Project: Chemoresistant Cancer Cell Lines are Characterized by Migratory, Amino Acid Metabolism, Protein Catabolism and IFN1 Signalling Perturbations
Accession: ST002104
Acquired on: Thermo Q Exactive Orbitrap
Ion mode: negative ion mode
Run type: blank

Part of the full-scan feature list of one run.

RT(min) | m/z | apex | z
8.76 | 294.1792 | 1.7e5 | -
8.76 | 121.9306 | 1.6e5 | -
8.76 | 130.0825 | 1.5e5 | -
8.76 | 171.1384 | 1.5e5 | -
8.78 | 294.7991 | 3.5e5 | -
8.78 | 203.8186 | 3.1e5 | -
8.78 | 203.8079 | 2.8e5 | -
8.78 | 404.6626 | 1.7e5 | -
8.78 | 171.1024 | 1.6e5 | -
8.79 | 220.7901 | 2.8e5 | -
8.79 | 390.6654 | 2.0e5 | -
8.79 | 473.6313 | 1.8e5 | -
8.81 | 488.5987 | 2.0e5 | -
8.81 | 258.7985 | 1.3e5 | -
8.81 | 317.7286 | 1.3e5 | -
8.82 | 288.1562 | 2.2e5 | -
8.82 | 141.9154 | 1.5e5 | -
8.82 | 481.5947 | 1.4e5 | -
8.82 | 215.8354 | 1.3e5 | -
8.84 | 311.7357 | 2.3e5 | -
8.84 | 741.5014 | 1.7e5 | -
8.84 | 220.9017 | 1.4e5 | -
8.84 | 187.8386 | 1.2e5 | -
8.85 | 372.2209 | 6.3e5 | -
8.85 | 213.8380 | 1.9e5 | -
8.85 | 367.7291 | 1.7e5 | -
8.87 | 263.7774 | 2.3e5 | -
8.87 | 381.2024 | 1.7e5 | -
8.87 | 159.0659 | 1.3e5 | -
8.88 | 123.8973 | 1.9e5 | -
8.88 | 189.8370 | 1.8e5 | -
8.90 | 205.8667 | 4.9e5 | -
8.91 | 205.8001 | 2.9e5 | -
8.91 | 205.8579 | 2.6e5 | -
8.93 | 294.7298 | 4.7e5 | -
8.93 | 115.0398 | 1.5e5 | -
8.93 | 176.0711 | 1.3e5 | -
8.94 | 203.8026 | 2.1e5 | -
8.96 | 187.8574 | 1.9e5 | -
8.96 | 241.2173 | 1.4e5 | -
9.00 | 741.5008 | 1.9e5 | -
9.02 | 98.9666 | 6.0e5 | -
9.02 | 585.2031 | 1.9e5 | -
9.02 | 630.3497 | 1.9e5 | -
9.05 | 278.7968 | 7.5e5 | -
9.05 | 180.8639 | 1.6e5 | -
9.07 | 205.8055 | 2.8e5 | -
9.07 | 483.5933 | 2.6e5 | -
9.07 | 203.8082 | 2.2e5 | -
9.07 | 123.8972 | 1.8e5 | -
9.07 | 216.7840 | 1.6e5 | -
9.07 | 453.3327 | 1.5e5 | -
9.07 | 138.9259 | 1.5e5 | -
9.07 | 597.3857 | 1.4e5 | -
9.07 | 220.9018 | 1.3e5 | -
9.08 | 130.9308 | 1.7e5 | -
9.08 | 394.6947 | 1.6e5 | -
9.08 | 258.7984 | 1.2e5 | -
9.10 | 205.8479 | 4.7e5 | -
9.10 | 121.0292 | 1.8e5 | -
9.10 | 241.2167 | 1.7e5 | -
9.10 | 212.8446 | 1.5e5 | -
9.10 | 91.0397 | 1.5e5 | -
9.10 | 393.2005 | 1.3e5 | -
9.11 | 280.7945 | 1.8e5 | -
9.11 | 288.1560 | 1.2e5 | -
9.13 | 203.8694 | 3.0e5 | -
9.13 | 205.8681 | 2.6e5 | -
9.13 | 282.8315 | 1.8e5 | -
9.13 | 212.8246 | 1.5e5 | -
9.14 | 215.8357 | 1.4e5 | -
9.14 | 373.2238 | 1.2e5 | -
9.16 | 213.8380 | 1.7e5 | -
9.16 | 496.5891 | 1.6e5 | -
9.17 | 171.1386 | 1.7e5 | -
9.19 | 141.9154 | 1.5e5 | -
9.19 | 597.3863 | 1.4e5 | -
9.19 | 177.0918 | 1.4e5 | -
9.20 | 205.8116 | 4.7e5 | -
9.20 | 205.8161 | 3.8e5 | -
9.20 | 488.5986 | 1.6e5 | -
9.20 | 473.6317 | 1.3e5 | -
9.20 | 408.6310 | 1.3e5 | -
9.20 | 436.5512 | 1.2e5 | -
9.22 | 205.7943 | 2.4e5 | -
9.22 | 204.8976 | 1.7e5 | -
9.23 | 404.6635 | 1.6e5 | -
9.23 | 87.0085 | 1.3e5 | -
9.25 | 139.0067 | 2.9e5 | -
9.25 | 205.8645 | 2.5e5 | -
9.25 | 188.8287 | 2.3e5 | -
9.25 | 121.0292 | 1.4e5 | -
9.25 | 632.3477 | 1.4e5 | -
9.25 | 118.9021 | 1.2e5 | -
9.26 | 245.9861 | 1.3e5 | -
9.26 | 141.9492 | 1.2e5 | -
9.28 | 121.9307 | 1.7e5 | -
9.28 | 385.7217 | 1.6e5 | -
9.29 | 205.8681 | 3.6e5 | -
9.29 | 587.2005 | 2.0e5 | -
9.29 | 212.8447 | 1.8e5 | -
9.29 | 475.6299 | 1.6e5 | -
9.29 | 215.8356 | 1.4e5 | -
9.29 | 123.8977 | 1.4e5 | -
9.31 | 203.8186 | 2.6e5 | -
9.31 | 166.9570 | 2.0e5 | -
9.32 | 205.8054 | 2.4e5 | -
9.32 | 203.8082 | 2.3e5 | -
9.32 | 119.9430 | 1.5e5 | -
9.32 | 117.0190 | 1.3e5 | -
9.34 | 178.8578 | 1.5e5 | -
9.35 | 159.0659 | 2.0e5 | -
9.35 | 235.1697 | 1.3e5 | -
9.37 | 203.8696 | 4.1e5 | -
9.37 | 241.2168 | 2.1e5 | -
9.37 | 176.8602 | 1.6e5 | -
9.38 | 388.6958 | 2.4e5 | -
9.38 | 226.7989 | 1.8e5 | -
9.40 | 292.0103 | 1.9e5 | -
9.40 | 186.8310 | 1.3e5 | -
9.41 | 114.8876 | 1.1e5 | -
9.43 | 203.8020 | 3.1e5 | -
9.43 | 141.9154 | 1.2e5 | -
9.44 | 203.8183 | 2.8e5 | -
9.44 | 225.1490 | 1.5e5 | -
9.44 | 288.1562 | 1.5e5 | -
9.46 | 390.6652 | 2.4e5 | -
9.46 | 189.8369 | 2.3e5 | -
9.46 | 123.8973 | 2.0e5 | -
9.46 | 327.6887 | 1.6e5 | -
9.46 | 138.9260 | 1.4e5 | -
9.46 | 481.5949 | 1.4e5 | -
9.47 | 293.7702 | 7.7e5 | -
9.47 | 205.7945 | 2.8e5 | -
9.47 | 294.8198 | 2.4e5 | -
9.47 | 177.0917 | 1.8e5 | -
9.49 | 207.8628 | 1.5e5 | -
9.50 | 204.8977 | 1.5e5 | -
9.52 | 203.8079 | 2.4e5 | -
9.52 | 114.9047 | 2.3e5 | -
9.52 | 496.5889 | 1.6e5 | -
9.53 | 205.8667 | 4.3e5 | -
9.53 | 203.8685 | 3.9e5 | -
9.53 | 141.9493 | 1.6e5 | -
9.53 | 741.5020 | 1.6e5 | -
9.53 | 359.6789 | 1.5e5 | -
9.53 | 162.9598 | 1.3e5 | -
9.55 | 294.7991 | 3.7e5 | -
9.55 | 172.9574 | 1.8e5 | -
9.55 | 159.0657 | 1.5e5 | -
9.55 | 265.1470 | 1.3e5 | -
9.57 | 549.2255 | 1.1e5 | -
9.60 | 176.9017 | 1.4e5 | -
9.61 | 130.9309 | 2.2e5 | -
9.61 | 173.0450 | 2.1e5 | -
9.61 | 121.9305 | 1.6e5 | -
9.63 | 630.3496 | 2.4e5 | -
9.63 | 96.9385 | 1.7e5 | -
9.63 | 626.3538 | 1.5e5 | -
9.63 | 225.1719 | 1.1e5 | -
9.64 | 226.7988 | 2.0e5 | -
9.64 | 114.9318 | 1.7e5 | -
9.64 | 317.7292 | 1.5e5 | -
9.66 | 220.9016 | 1.9e5 | -
9.66 | 310.7512 | 1.7e5 | -
9.66 | 180.8638 | 1.4e5 | -
9.66 | 245.9861 | 1.3e5 | -
9.66 | 363.7332 | 1.1e5 | -
9.69 | 240.7529 | 1.1e5 | -
9.70 | 206.8362 | 8.5e5 | -
9.70 | 119.9513 | 1.9e5 | -
9.70 | 88.0402 | 1.1e5 | -
9.72 | 212.8446 | 1.7e5 | -
9.72 | 119.9430 | 1.5e5 | -
9.73 | 628.3518 | 2.7e5 | -
9.73 | 205.8646 | 2.6e5 | -
9.73 | 218.8584 | 1.4e5 | -
9.75 | 123.8969 | 1.9e5 | -
9.75 | 183.1382 | 1.4e5 | -
9.76 | 294.7368 | 2.8e5 | -
9.76 | 188.8286 | 1.8e5 | -
9.76 | 632.3475 | 1.3e5 | -
9.76 | 359.6791 | 1.2e5 | -
9.76 | 87.0086 | 1.1e5 | -
9.78 | 172.9574 | 4.3e5 | -
9.78 | 265.1471 | 2.0e5 | -
9.78 | 385.7218 | 1.4e5 | -
9.79 | 159.0659 | 1.7e5 | -
9.81 | 258.7982 | 1.2e5 | -
9.82 | 139.9505 | 2.4e5 | -
9.82 | 213.8378 | 1.7e5 | -
9.82 | 585.2030 | 1.0e5 | -
9.84 | 292.0103 | 1.8e5 | -
9.84 | 235.1696 | 1.4e5 | -
9.85 | 189.8368 | 1.6e5 | -
9.85 | 187.8388 | 1.3e5 | -
9.85 | 312.0106 | 1.1e5 | -
9.87 | 203.8185 | 3.3e5 | -
9.87 | 294.7094 | 2.1e5 | -
9.87 | 483.5935 | 1.9e5 | -
9.87 | 119.9429 | 1.1e5 | -
9.88 | 218.8580 | 1.4e5 | -
9.90 | 205.7997 | 3.5e5 | -
9.90 | 132.8635 | 1.8e5 | -
9.90 | 176.0713 | 1.6e5 | -
9.90 | 121.9305 | 1.5e5 | -
9.90 | 121.0291 | 1.2e5 | -
9.91 | 204.8381 | 7.2e5 | -
9.91 | 186.9052 | 2.2e5 | -
9.91 | 414.6244 | 2.2e5 | -
9.91 | 143.1074 | 1.3e5 | -
9.93 | 245.9864 | 1.7e5 | -
9.93 | 125.8927 | 1.0e5 | -
9.94 | 597.3862 | 1.4e5 | -
9.96 | 205.7963 | 2.7e5 | -
9.96 | 177.0917 | 1.8e5 | -
9.97 | 235.1696 | 1.5e5 | -
9.99 | 178.8576 | 1.5e5 | -
10.00 | 119.0346 | 1.7e5 | -
10.00 | 243.8139 | 1.4e5 | -
10.02 | 299.7629 | 3.1e5 | -
10.02 | 118.9013 | 1.2e5 | -
10.04 | 203.8595 | 2.5e5 | -
10.04 | 390.6648 | 2.1e5 | -
10.04 | 311.7356 | 1.8e5 | -
10.04 | 496.5887 | 1.8e5 | -
10.05 | 299.7951 | 1.4e5 | -
10.07 | 205.8577 | 2.7e5 | -
10.07 | 301.7936 | 2.1e5 | -
10.07 | 101.0605 | 1.2e5 | -
10.07 | 101.0239 | 1.1e5 | -
10.08 | 205.8479 | 5.1e5 | -
10.08 | 170.9965 | 3.2e5 | -
10.08 | 218.8582 | 1.6e5 | -
10.08 | 90.9711 | 1.5e5 | -
10.10 | 288.1563 | 1.5e5 | -
10.11 | 205.8675 | 4.0e5 | -
10.11 | 205.8159 | 3.9e5 | -
10.11 | 131.0904 | 2.4e5 | -
10.11 | 88.0402 | 1.8e5 | -
10.11 | 117.0191 | 1.6e5 | -
10.11 | 312.0107 | 1.1e5 | -
10.11 | 189.8370 | 1.1e5 | -
10.13 | 203.8690 | 3.7e5 | -
10.13 | 119.9513 | 1.8e5 | -
10.14 | 282.8321 | 1.4e5 | -
10.16 | 125.8928 | 1.2e5 | -
10.17 | 245.9861 | 1.4e5 | -
10.19 | 237.1238 | 2.3e5 | -
10.19 | 388.6955 | 2.2e5 | -
10.19 | 204.8978 | 1.3e5 | -
10.19 | 138.9260 | 1.3e5 | -
10.19 | 185.0813 | 1.1e5 | -
10.19 | 597.3861 | 1.0e5 | -
10.20 | 222.8982 | 1.4e5 | -
10.22 | 162.9599 | 1.7e5 | -
10.22 | 159.0658 | 1.6e5 | -
10.22 | 381.2033 | 1.4e5 | -
10.22 | 160.8487 | 1.0e5 | -
10.22 | 281.2487 | 1.0e5 | -
10.23 | 294.7091 | 1.6e5 | -
10.23 | 357.6801 | 1.3e5 | -
10.25 | 215.8351 | 1.8e5 | -
10.25 | 186.8309 | 1.7e5 | -
10.25 | 630.3491 | 1.5e5 | -
10.25 | 119.9431 | 1.3e5 | -
10.26 | 205.8518 | 5.8e5 | -
10.29 | 117.0191 | 1.1e5 | -
10.31 | 214.7865 | 1.8e5 | -
10.31 | 124.9050 | 1.8e5 | -
10.32 | 139.9172 | 6.5e5 | -
10.32 | 172.9573 | 3.2e5 | -
10.32 | 205.8646 | 2.8e5 | -
10.32 | 565.5581 | 2.7e5 | -
10.32 | 235.1693 | 1.3e5 | -
10.34 | 628.3513 | 2.0e5 | -
10.34 | 203.7976 | 1.3e5 | -
10.35 | 288.1561 | 1.3e5 | -
10.37 | 176.8602 | 1.7e5 | -
10.37 | 141.9493 | 1.6e5 | -
10.37 | 183.1384 | 1.3e5 | -
10.37 | 119.0346 | 1.1e5 | -
10.38 | 327.6887 | 2.3e5 | -
10.38 | 390.6651 | 1.8e5 | -
10.38 | 177.0915 | 1.6e5 | -
10.38 | 121.9305 | 1.5e5 | -
10.38 | 292.0106 | 1.5e5 | -
10.40 | 296.7278 | 3.6e5 | -
10.40 | 587.2008 | 1.7e5 | -
10.40 | 243.8142 | 1.5e5 | -
10.41 | 205.8676 | 4.1e5 | -
10.41 | 203.8184 | 3.1e5 | -
10.41 | 176.0712 | 1.5e5 | -
10.43 | 481.5948 | 1.4e5 | -
10.44 | 311.7360 | 1.4e5 | -
10.46 | 265.1469 | 1.6e5 | -
10.46 | 159.0657 | 1.3e5 | -
10.47 | 205.8160 | 4.6e5 | -
10.47 | 204.8293 | 1.4e5 | -
10.49 | 205.7996 | 2.4e5 | -
10.49 | 121.0292 | 1.1e5 | -
10.51 | 124.9051 | 2.0e5 | -
10.51 | 317.7291 | 1.4e5 | -
10.52 | 212.8446 | 1.7e5 | -
10.52 | 186.8308 | 1.3e5 | -
10.52 | 213.8379 | 1.3e5 | -
10.54 | 310.7511 | 1.7e5 | -
10.54 | 225.1490 | 1.6e5 | -
10.54 | 171.1025 | 1.6e5 | -
10.54 | 426.5627 | 1.2e5 | -
10.55 | 301.7321 | 5.5e5 | -
10.55 | 205.8116 | 5.2e5 | -
10.55 | 203.8140 | 4.4e5 | -
10.55 | 143.1074 | 1.8e5 | -
10.55 | 483.5946 | 1.7e5 | -
10.55 | 585.2025 | 1.5e5 | -
10.57 | 209.8374 | 1.9e5 | -
10.57 | 218.8581 | 1.5e5 | -
10.57 | 95.9799 | 1.1e5 | -
10.58 | 203.8185 | 2.5e5 | -
10.60 | 205.8578 | 3.0e5 | -
10.60 | 203.8594 | 2.0e5 | -
10.60 | 216.8597 | 2.0e5 | -
10.60 | 188.8287 | 1.9e5 | -
10.60 | 632.3472 | 1.7e5 | -
10.60 | 367.7291 | 1.3e5 | -
10.61 | 175.0605 | 1.2e5 | -
10.63 | 301.7935 | 1.4e5 | -
10.63 | 267.7473 | 1.3e5 | -
10.64 | 327.6885 | 1.8e5 | -
10.66 | 481.5946 | 1.7e5 | -
10.66 | 233.8259 | 1.6e5 | -
10.66 | 117.0190 | 1.3e5 | -
10.67 | 203.8080 | 2.2e5 | -
10.67 | 241.2169 | 1.5e5 | -
10.67 | 245.9863 | 1.4e5 | -
10.67 | 119.9430 | 1.2e5 | -
10.69 | 177.0917 | 2.1e5 | -
10.69 | 210.8629 | 2.1e5 | -
10.70 | 294.1794 | 1.0e5 | -
10.72 | 247.7835 | 1.9e5 | -
10.72 | 228.9315 | 1.5e5 | -
10.72 | 118.9021 | 1.2e5 | -
10.73 | 115.0398 | 1.1e5 | -
10.75 | 205.7999 | 2.0e5 | -
10.75 | 216.8598 | 1.3e5 | -
10.75 | 189.8368 | 1.3e5 | -
10.76 | 178.8576 | 1.4e5 | -
10.76 | 176.9015 | 1.1e5 | -
10.76 | 173.0452 | 1.0e5 | -
10.78 | 214.7865 | 1.7e5 | -
10.78 | 138.9259 | 1.5e5 | -
10.79 | 228.2045 | 1.9e5 | -
10.79 | 565.5584 | 1.4e5 | -
10.82 | 141.9492 | 1.3e5 | -
10.82 | 105.9388 | 1.3e5 | -
10.84 | 267.7470 | 1.9e5 | -
10.84 | 212.8446 | 1.6e5 | -
10.84 | 228.9312 | 1.3e5 | -
10.85 | 203.7977 | 1.8e5 | -
10.85 | 156.9426 | 1.4e5 | -
10.85 | 308.0142 | 1.1e5 | -
10.87 | 284.2670 | 1.6e5 | -
10.90 | 205.7950 | 2.0e5 | -
10.90 | 118.9014 | 1.5e5 | -
10.90 | 284.8300 | 1.3e5 | -
10.90 | 357.6806 | 1.1e5 | -
10.93 | 263.7774 | 2.0e5 | -
10.93 | 237.1237 | 1.8e5 | -
10.93 | 180.9178 | 1.2e5 | -
10.94 | 92.0671 | 1.4e5 | -
10.94 | 196.8750 | 1.2e5 | -
10.96 | 296.7344 | 1.7e5 | -
10.96 | 176.8600 | 1.5e5 | -
10.96 | 210.8629 | 1.5e5 | -
10.98 | 208.8332 | 4.0e5 | -
10.98 | 396.6575 | 2.0e5 | -
10.98 | 176.0712 | 1.7e5 | -
10.98 | 278.7103 | 1.6e5 | -
10.99 | 189.8369 | 1.6e5 | -
11.01 | 88.0402 | 1.4e5 | -
11.01 | 117.0190 | 1.1e5 | -
11.02 | 173.0815 | 2.1e5 | -
11.02 | 288.1562 | 1.7e5 | -
11.02 | 101.0241 | 1.1e5 | -
11.04 | 203.8695 | 3.2e5 | -
11.04 | 119.9430 | 1.2e5 | -
11.04 | 186.8307 | 1.2e5 | -
11.05 | 205.8055 | 2.5e5 | -
11.05 | 171.1025 | 1.7e5 | -
11.05 | 119.0346 | 1.3e5 | -
11.05 | 308.0143 | 1.1e5 | -
11.07 | 118.9333 | 3.1e5 | -
11.07 | 203.8081 | 2.2e5 | -
11.07 | 222.8985 | 1.6e5 | -
11.07 | 292.0103 | 1.5e5 | -
11.07 | 453.3339 | 1.5e5 | -
11.08 | 205.8579 | 3.3e5 | -
11.08 | 171.1387 | 1.7e5 | -
11.08 | 159.0659 | 1.6e5 | -
